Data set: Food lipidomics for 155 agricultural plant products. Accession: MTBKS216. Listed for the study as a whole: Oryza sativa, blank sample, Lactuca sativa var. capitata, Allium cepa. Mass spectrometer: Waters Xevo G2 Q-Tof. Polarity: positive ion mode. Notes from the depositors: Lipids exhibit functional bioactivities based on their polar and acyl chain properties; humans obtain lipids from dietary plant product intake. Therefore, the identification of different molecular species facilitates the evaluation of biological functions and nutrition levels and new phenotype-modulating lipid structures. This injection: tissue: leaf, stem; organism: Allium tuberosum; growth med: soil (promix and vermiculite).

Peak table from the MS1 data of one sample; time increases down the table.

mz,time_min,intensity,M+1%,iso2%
1508.056,3.96,1.4e3,-,-
798.569,4.00,1.2e3,-,-
1544.074,4.00,9.4e2,-,-
689.497,4.00,8.6e2,-,-
1430.011,4.00,6.2e2,-,-
850.569,4.07,5.8e2,-,-
904.567,4.11,5.5e2,-,-
184.074,4.14,1.6e3,-,-
774.579,4.14,9.2e2,-,-
759.076,4.14,6.3e2,-,-
1499.037,4.18,1.2e3,-,-
1520.104,4.18,8.8e2,-,-
782.468,4.18,4.8e2,-,-
1447.061,4.22,1.2e3,-,-
767.557,4.22,1.0e3,-,-
818.625,4.22,5.3e2,-,-
764.569,4.22,4.7e2,-,-
759.215,4.22,3.9e2,-,-
757.894,4.22,3.7e2,-,-
799.581,4.25,6.6e2,-,-
1447.013,4.25,6.2e2,-,-
1526.131,4.25,5.6e2,-,-
785.714,4.25,4.5e2,-,-
1515.102,4.25,3.7e2,-,-
843.638,4.32,1.1e3,-,-
1526.059,4.32,5.5e2,-,-
689.489,4.32,4.9e2,-,-
465.398,4.32,3.0e2,-,-
603.531,4.36,1.3e3,-,-
827.595,4.36,6.6e2,-,-
749.592,4.36,6.4e2,-,-
969.552,4.36,5.0e2,-,-
621.531,4.43,1.4e3,-,-
840.634,4.43,9.9e2,-,-
967.631,4.43,8.8e2,-,-
887.487,4.43,6.5e2,-,-
606.510,4.43,4.7e2,-,-
553.435,4.43,4.0e2,-,-
568.424,4.50,1.1e3,-,-
734.549,4.50,9.8e2,-,-
965.592,4.50,6.9e2,-,-
948.595,4.52,4.6e2,-,-
902.626,4.52,3.0e2,-,-
507.440,4.52,2.6e2,-,-
778.525,4.56,8.1e2,-,-
993.623,4.56,5.8e2,-,-
875.539,4.56,5.7e2,-,-
445.367,4.59,6.2e2,-,-
846.638,4.59,3.3e2,-,-
606.501,4.62,1.3e3,-,-
391.283,4.62,1.2e3,-,-
149.932,4.62,9.5e2,-,-
779.550,4.64,9.8e2,-,-
598.542,4.64,4.8e2,-,-
190.961,4.64,4.7e2,-,-
889.512,4.64,4.2e2,-,-
764.593,4.68,1.0e3,-,-
765.618,4.68,4.7e2,-,-
792.552,4.68,4.2e2,-,-
577.513,4.68,3.8e2,-,-
886.551,4.71,1.2e3,-,-
785.680,4.71,7.1e2,-,-
911.507,4.73,1.3e3,-,-
903.571,4.73,7.4e2,-,-
680.602,4.73,5.9e2,-,-
766.635,4.73,3.7e2,-,-
919.583,4.76,1.1e3,-,-
844.625,4.76,2.8e2,-,-
631.558,4.76,2.5e2,-,-
748.624,4.79,8.7e2,-,-
279.161,4.79,2.6e2,-,-
762.590,4.83,1.3e3,-,-
597.523,4.83,8.1e2,-,-
920.558,4.83,4.2e2,-,-
147.930,4.86,1.1e3,-,-
774.610,4.86,7.7e2,-,-
570.434,4.86,6.5e2,-,-
965.594,4.86,3.1e2,-,-
890.516,4.90,1.3e3,-,-
391.284,4.90,1.2e3,-,-
810.608,4.90,7.9e2,-,-
897.663,4.90,6.6e2,-,-
747.598,4.90,4.7e2,-,-
167.032,4.90,3.5e2,-,-
896.676,4.94,1.5e3,-,-
842.592,4.94,1.1e3,-,-
781.561,4.94,9.7e2,-,-
584.520,4.94,8.8e2,-,-
799.634,4.94,8.0e2,-,-
886.570,4.94,6.6e2,-,-
568.425,4.94,6.4e2,-,-
889.585,4.94,3.8e2,-,-
904.572,4.96,1.2e3,-,-
715.509,4.96,4.7e2,-,-
241.200,4.96,3.5e2,-,-
570.510,4.96,3.2e2,-,-
757.562,4.98,1.3e3,-,-
149.024,4.98,6.0e2,-,-
569.423,4.98,4.2e2,-,-
551.420,5.00,1.1e3,-,-
